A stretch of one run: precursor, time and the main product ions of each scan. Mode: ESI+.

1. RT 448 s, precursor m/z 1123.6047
# m/e  Relative
227.1040  13
295.1652  48
344.1808  72
345.1850  11
392.2159  45
454.2264  18
455.2661  14
472.2350  36
511.2884  26
539.2860  100
540.2886  25
583.3244  51
584.3269  21
585.3286  18
652.3698  69
653.3739  30
780.4326  24
781.4319  14

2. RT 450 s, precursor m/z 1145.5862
# m/e  Relative
212.1448  7
244.1253  6
245.1145  8
295.1708  9
344.1817  19
345.1902  7
393.2291  6
539.2789  13
540.2946  10
583.3231  12
584.3211  9
647.3269  9
652.3729  8
653.3746  14
654.3846  8
780.4309  11
781.4310  6
1145.5872  100

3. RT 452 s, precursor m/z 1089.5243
# m/e  Relative
211.1452  11
233.1286  21
245.1107  19
261.1233  49
262.1252  14
279.1330  9
344.1725  14
376.1867  100
377.1877  30
454.1894  51
455.1964  7
489.2647  10
573.2856  9
601.2571  56
602.2559  17
714.3487  36
715.3459  20
827.4686  8

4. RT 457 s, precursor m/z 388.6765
# m/e  Relative
136.0753  31
159.0805  16
170.0594  9
174.1312  7
179.0855  7
187.0692  8
197.1270  58
198.1318  10
199.1514  7
203.1015  100
204.1045  10
209.1342  9
225.1194  19
226.0676  7
340.1355  8
346.1538  7
355.2623  13
366.1666  9

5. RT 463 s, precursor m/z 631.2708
# m/e  Relative
120.0806  5
183.0897  13
184.0739  29
185.0758  6
223.0675  5
229.0958  100
229.1529  6
230.1005  16
240.0969  6
241.0809  12
257.0912  4
258.1071  24
259.1067  5
276.1178  10
277.1203  4
283.1425  6
328.1654  6
485.2008  6

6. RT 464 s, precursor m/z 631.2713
# m/e  Relative
130.0646  6
147.0764  11
183.0897  5
183.1478  4
184.0752  19
188.0680  9
223.0728  7
229.0960  100
229.1546  8
230.1005  12
241.0822  15
255.1499  8
258.1075  20
259.1125  5
276.1069  4
283.1476  4
356.1583  5
485.2021  5

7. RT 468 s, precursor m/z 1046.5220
# m/e  Relative
229.1586  17
242.1471  8
244.1250  11
245.1107  45
274.0869  10
327.2080  7
342.1707  7
344.1899  16
427.2585  7
440.2492  8
455.2599  8
540.2916  10
583.3289  10
653.3740  11
780.4265  7
781.3762  7
781.4286  13
1046.5188  100

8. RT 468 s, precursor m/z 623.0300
# m/e  Relative
125.9867  8
227.1068  7
229.1553  13
267.9419  6
274.9345  7
291.9400  7
331.9539  13
393.9759  23
413.9687  12
415.9745  10
455.9848  14
475.9926  41
477.9856  46
478.9882  8
540.0010  100
541.0274  9
558.0152  44
623.0333  96

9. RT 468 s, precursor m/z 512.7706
# m/e  Relative
120.0821  22
195.1064  10
209.0996  10
210.0968  10
217.1295  28
226.1212  11
227.0999  14
245.1134  100
283.1233  26
295.1648  20
296.1610  9
355.1607  12
358.2090  16
392.2133  15
427.2513  9
455.2641  14
472.2847  10
486.2644  11

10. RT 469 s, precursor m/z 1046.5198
# m/e  Relative
136.0764  6
229.1545  9
230.1092  6
245.1136  19
274.0905  14
344.1826  6
374.1736  7
392.2245  9
393.2190  9
472.2228  7
511.3057  6
539.2775  10
540.2873  11
583.3137  12
584.3298  6
652.3729  9
653.3754  9
1046.5248  100

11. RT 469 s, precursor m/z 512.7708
# m/e  Relative
120.0805  12
170.1206  9
181.0977  9
187.1036  8
217.1295  27
222.1367  13
229.1516  10
242.1477  9
245.1112  100
246.1096  14
247.1341  9
283.1237  9
295.1614  16
314.1813  13
358.2075  10
392.2191  13
427.2650  12
486.2748  15

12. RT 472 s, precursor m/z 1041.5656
# m/e  Relative
229.1534  11
245.1135  58
295.1632  43
356.1413  12
373.1726  27
392.2149  56
393.2182  19
455.2666  14
486.2795  10
511.2879  24
539.2843  100
540.2914  27
583.3251  31
584.3275  11
652.3743  52
653.3705  24
780.4374  19
781.4395  15

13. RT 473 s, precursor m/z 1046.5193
# m/e  Relative
229.1543  4
244.1238  3
245.1133  11
295.1634  5
373.1736  3
374.1752  3
392.2200  5
393.2156  4
511.2865  4
539.2847  6
540.2875  8
541.2795  3
583.3196  4
584.3235  4
652.3782  5
653.3694  5
654.3736  4
1046.5186  100

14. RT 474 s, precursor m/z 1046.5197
# m/e  Relative
229.1530  5
244.1293  5
245.1150  9
246.1156  3
295.1637  5
344.1829  7
392.2118  4
393.2202  4
456.2627  4
512.2914  3
539.2943  5
540.2844  9
541.2946  4
583.3134  4
584.3201  4
652.3730  5
653.3765  4
1046.5160  100

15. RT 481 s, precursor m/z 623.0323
# m/e  Relative
125.9939  7
229.1509  9
269.9408  6
287.9455  6
289.9460  7
331.9497  8
351.9555  11
393.9789  12
413.9771  18
415.9788  12
455.9878  21
457.9897  7
475.9930  15
477.9871  28
540.0063  100
541.0141  10
558.0091  29
623.0314  85

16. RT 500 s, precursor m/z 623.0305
# m/e  Relative
268.9818  8
289.9431  10
331.9505  20
351.9589  13
353.9561  8
393.9693  26
413.9737  22
415.9731  18
416.9616  11
455.9902  24
457.9847  8
475.9951  20
477.9888  36
478.9763  7
540.0052  100
541.0020  18
558.0198  35
623.0312  86

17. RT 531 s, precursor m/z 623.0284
# m/e  Relative
229.1568  9
269.9384  16
277.9825  13
287.9480  8
289.9457  9
291.9442  9
331.9503  13
393.9688  31
413.9719  9
415.9715  29
455.9852  19
457.9868  9
475.9918  15
477.9890  32
540.0087  93
540.9999  10
558.0188  32
623.0322  100

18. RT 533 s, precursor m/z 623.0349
# m/e  Relative
229.1546  11
287.9441  9
289.9440  13
292.9153  9
331.9580  10
351.9561  12
371.9651  10
393.9691  19
395.9680  9
413.9785  12
415.9807  16
455.9869  20
457.9765  11
475.9944  37
477.9945  23
540.0042  98
558.0208  30
623.0339  100

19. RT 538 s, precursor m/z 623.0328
# m/e  Relative
289.9406  14
291.9341  10
331.9583  20
333.9390  9
351.9544  12
353.9621  10
393.9673  13
394.9644  7
395.9722  10
413.9770  10
455.9843  22
457.9753  15
475.9985  13
477.9923  48
540.0023  100
541.0079  17
558.0166  21
623.0314  94

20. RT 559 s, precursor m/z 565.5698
# m/e  Relative
132.1023  5
174.0126  4
230.1636  4
281.2551  4
281.2923  17
282.2771  100
283.2822  15
299.3035  26
309.3221  11
310.3101  89
311.3126  21
327.3353  22
328.3387  5
344.6587  5
565.5703  9

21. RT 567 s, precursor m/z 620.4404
# m/e  Relative
289.9364  5
305.2484  7
331.9438  6
351.9565  4
352.9472  4
373.9690  4
393.9713  9
413.9782  6
415.9656  5
455.9876  12
457.9756  3
475.9949  5
477.9839  17
478.9906  4
540.0065  34
541.0068  4
558.0255  13
620.4426  100

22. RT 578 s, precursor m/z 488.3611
# m/e  Relative
115.0739  6
130.0464  6
132.1002  6
179.0307  6
217.0359  5
221.1683  6
229.1537  12
242.1408  6
266.1142  5
316.1300  5
339.1566  5
412.1388  6
444.3507  24
445.3557  8
450.3423  5
488.3593  100

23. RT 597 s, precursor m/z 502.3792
# m/e  Relative
120.0783  4
130.0627  4
183.0887  8
184.0743  35
188.0683  6
191.0494  3
209.0596  9
229.0968  48
230.0978  5
237.0465  3
241.1351  5
257.0911  4
265.1348  3
293.1230  4
437.2010  3
458.2522  3
500.2747  6
502.3797  100

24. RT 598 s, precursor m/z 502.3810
# m/e  Relative
176.0693  4
183.0905  5
184.0751  51
185.0809  3
188.0707  9
208.0491  3
229.0971  69
230.0990  11
231.1052  8
237.0472  13
261.1270  4
273.0828  3
283.1434  6
316.1370  4
328.1651  6
357.1572  4
461.2719  3
502.3788  100

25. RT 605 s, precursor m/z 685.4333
# m/e  Relative
101.0677  6
183.1441  5
204.0766  5
229.1296  6
241.0087  5
282.2741  6
289.1178  5
351.2046  5
409.2362  5
421.1030  7
479.1747  5
496.2512  5
497.2645  5
552.3271  7
609.3994  12
642.2415  5
683.2714  6
685.4388  100

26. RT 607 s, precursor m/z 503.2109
# m/e  Relative
130.0642  9
157.0544  7
183.0876  16
184.0757  43
185.0788  10
185.1056  8
188.0703  8
199.1036  7
229.0963  100
230.0966  18
237.0488  12
239.1207  6
240.0564  6
289.1840  5
294.1354  6
356.1544  5
500.2932  5
501.3670  15

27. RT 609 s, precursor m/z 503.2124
# m/e  Relative
130.0628  15
132.0988  5
183.0930  16
184.0750  55
185.0807  5
188.0670  12
209.0573  9
211.0855  5
229.0969  100
230.0960  10
231.0936  5
237.0554  6
257.0920  15
269.0887  5
271.1058  5
343.1613  6
368.1132  5
501.3761  6

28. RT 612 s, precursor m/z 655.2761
# m/e  Relative
123.1207  3
142.0817  2
163.0726  2
176.0779  3
199.0764  2
201.1188  3
237.0775  3
244.1279  15
282.2778  2
284.0787  3
300.2997  3
310.2051  3
387.0880  2
446.1274  4
447.0285  3
541.1799  3
557.0081  2
655.2726  100

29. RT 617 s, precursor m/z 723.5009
# m/e  Relative
136.0731  5
154.0705  4
260.1969  5
324.1789  4
327.3330  5
439.2112  5
495.2696  22
496.2768  9
551.3287  22
552.3425  8
607.2753  5
607.4039  12
608.3944  6
663.4587  15
685.4377  100
686.4380  37

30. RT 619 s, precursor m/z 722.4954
# m/e  Relative
189.1197  7
229.1563  10
251.1491  6
316.1802  7
333.1758  8
338.1701  6
345.1062  7
377.1415  6
495.2629  34
496.2669  13
551.2437  7
551.3220  24
552.3319  25
607.3917  36
608.3829  7
664.4568  7
685.4348  100
686.4623  8

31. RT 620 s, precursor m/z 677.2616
# m/e  Relative
229.0504  12
244.1291  6
245.1179  8
285.0835  8
302.1231  8
347.1299  6
439.1963  14
495.2637  100
496.2798  21
551.3248  91
552.3287  13
559.5131  6
607.3897  75
608.3818  10
663.4496  32
664.4574  7
674.3395  7
677.2681  10

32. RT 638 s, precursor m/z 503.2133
# m/e  Relative
130.0601  8
148.0639  8
176.0618  5
177.0451  4
181.0783  5
183.0888  32
184.0743  57
185.0803  5
188.0708  12
229.0949  100
230.1006  16
231.0991  5
241.1374  5
257.0949  5
283.1255  6
289.1560  4
299.1569  5
462.2911  5

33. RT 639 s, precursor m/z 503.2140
# m/e  Relative
97.1008  4
130.0614  10
144.0785  10
146.0625  5
183.0910  26
184.0749  95
185.0727  5
188.0668  12
199.1075  13
229.0968  100
230.0966  12
236.0269  5
257.0914  17
265.1367  6
283.1374  7
347.1783  10
458.2311  5
459.2952  5

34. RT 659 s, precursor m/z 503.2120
# m/e  Relative
128.0629  4
130.0663  9
164.9927  6
176.0668  6
183.0879  8
184.0728  41
185.0801  11
188.0708  7
227.0768  5
229.0954  100
230.0961  9
231.1134  6
255.1486  5
257.0922  7
273.1148  5
283.1341  5
291.0948  6

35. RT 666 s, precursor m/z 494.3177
# m/e  Relative
147.1177  6
176.0630  5
253.0421  72
254.0450  10
270.0623  4
271.0560  10
309.1016  100
310.1097  15
327.1219  5
350.1267  4
365.1672  80
366.1698  26
381.1797  4
421.2288  12
422.2384  6
437.1939  7

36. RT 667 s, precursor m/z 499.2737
# m/e  Relative
148.0602  4
156.0807  5
174.0169  4
176.0604  6
183.0869  6
190.0445  5
195.1096  4
226.1055  4
229.0455  4
229.0964  7
255.0211  4
307.1284  4
311.1123  5
383.2019  4
388.1102  4
409.2411  5
441.2945  6
499.2721  100

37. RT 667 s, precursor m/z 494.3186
# m/e  Relative
147.1185  7
253.0419  100
254.0423  6
271.0499  9
309.1048  76
310.0980  10
327.1123  11
328.1211  4
365.1668  68
366.1696  6
383.1713  8
421.2292  7
422.2275  6

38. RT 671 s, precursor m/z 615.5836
# m/e  Relative
100.0429  5
126.0905  5
131.0050  5
176.0613  6
210.0516  5
282.2868  5
297.2856  4
300.0927  5
343.9422  5
355.1013  5
381.2690  5
499.2705  6
500.2705  6
501.1777  5
559.5143  20
613.2249  5
615.5807  100

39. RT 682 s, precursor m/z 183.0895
# m/e  Relative
115.0566  9
142.0617  6
183.0918  100

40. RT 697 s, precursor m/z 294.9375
# m/e  Relative
117.9602  10
125.0695  30
131.0083  9
157.0534  8
158.9627  21
193.1350  16
221.1429  10
226.0565  10
248.1465  18
249.1582  100
250.1602  36
251.1674  8
254.2822  11
293.2080  22

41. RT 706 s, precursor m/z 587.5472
# m/e  Relative
96.0396  5
103.0121  6
162.0512  7
176.0639  7
233.0877  5
259.0666  10
271.0660  5
358.0331  6
473.1385  6
587.5453  100

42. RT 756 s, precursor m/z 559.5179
# m/e  Relative
175.0338  12
184.9796  10
200.0898  6
245.1223  6
264.0922  7
300.0541  6
304.0759  6
312.0240  6
333.1620  6
347.1393  7
351.0378  6
363.1206  6
399.1645  7
499.2266  9
515.2373  6
540.0851  6
557.1749  8
559.5133  100

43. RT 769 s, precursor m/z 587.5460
# m/e  Relative
164.9957  5
176.0693  5
203.0547  4
212.0402  3
221.0130  4
225.0871  5
228.0423  3
246.0332  4
265.0774  3
275.1345  4
314.0767  4
351.1151  4
410.1150  3
519.1094  3
531.1414  3
571.1707  3
584.2724  3
587.5460  100

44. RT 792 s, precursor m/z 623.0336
# m/e  Relative
125.9922  8
267.9417  6
287.9479  6
289.9427  11
331.9497  14
373.9642  6
391.9738  6
393.9699  28
413.9778  14
415.9703  16
455.9867  24
475.9993  23
477.9882  51
539.9478  6
540.0060  99
558.0167  42
602.0187  6
623.0307  100

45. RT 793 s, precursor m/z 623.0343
# m/e  Relative
287.9488  6
289.9415  8
331.9578  8
333.9405  6
351.9589  9
393.9684  22
413.9767  17
415.9735  16
455.9854  21
457.9809  11
475.9936  27
476.9964  5
477.9896  40
478.9886  7
540.0058  100
541.0033  8
558.0135  30
623.0302  99

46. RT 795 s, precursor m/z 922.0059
# m/e  Relative
99.0888  7
127.0875  11
204.0872  9
211.1422  11
229.1584  9
245.1169  13
274.0858  7
302.1227  9
341.1585  7
344.1070  7
428.2110  7
489.2610  7
532.6902  7
682.5429  8
740.5904  7
745.7012  8
787.0579  8
922.0129  100

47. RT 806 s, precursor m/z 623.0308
# m/e  Relative
289.9431  6
290.9229  5
331.9523  13
349.9645  5
351.9590  14
373.9626  6
393.9687  21
413.9767  15
415.9731  13
455.9870  21
457.9793  8
475.9964  26
477.9886  36
478.9879  6
540.0057  100
541.0054  10
558.0162  31
623.0345  82

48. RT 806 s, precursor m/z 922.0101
# m/e  Relative
98.0584  12
130.0398  6
144.0660  6
186.0806  6
204.0830  5
230.1082  8
244.1299  11
274.0877  19
276.0672  5
301.1082  5
309.1210  7
341.1807  7
351.0764  6
437.2006  6
583.0345  6
707.2933  7
809.1366  8
922.0101  100

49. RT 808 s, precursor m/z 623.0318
# m/e  Relative
245.9390  5
289.9402  8
331.9536  7
351.9569  7
373.9652  5
393.9728  26
413.9763  16
415.9706  16
455.9844  20
457.9750  7
475.9926  26
477.9906  40
478.9805  5
539.9368  5
540.0071  95
541.0010  11
558.0172  30
623.0318  100

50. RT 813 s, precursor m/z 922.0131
# m/e  Relative
126.0530  6
171.0759  5
186.0964  9
201.1240  6
204.0953  8
229.1558  6
245.1079  14
256.0769  5
274.0901  11
275.0888  6
311.1303  8
440.2345  6
489.1597  5
506.0661  6
576.2280  5
728.9659  5
851.1739  5
922.0134  100

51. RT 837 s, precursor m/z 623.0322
# m/e  Relative
269.9364  5
289.9420  12
331.9551  10
333.9463  5
351.9595  9
373.9600  6
393.9686  22
413.9740  16
415.9703  15
455.9886  19
457.9811  6
475.9948  19
477.9894  37
478.9859  6
540.0059  99
541.0119  12
558.0163  36
623.0322  100

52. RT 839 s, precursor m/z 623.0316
# m/e  Relative
125.9915  5
269.9359  5
289.9454  6
290.9263  5
331.9522  10
351.9564  8
353.9514  6
373.9629  5
393.9715  20
413.9763  20
415.9733  15
455.9875  18
475.9937  25
477.9896  39
540.0065  100
541.0104  11
558.0159  34
623.0313  100

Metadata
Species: Staphylococcus aureus
Mass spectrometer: maXis
Run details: treatment: monoculture; setting: anaerobic culture; strain: JE2; method: C18 reversed phase, ESI positive, maXis Q-TOF; medium: BHI liquid medium; material: culture supernatant XAD16 extract
Study: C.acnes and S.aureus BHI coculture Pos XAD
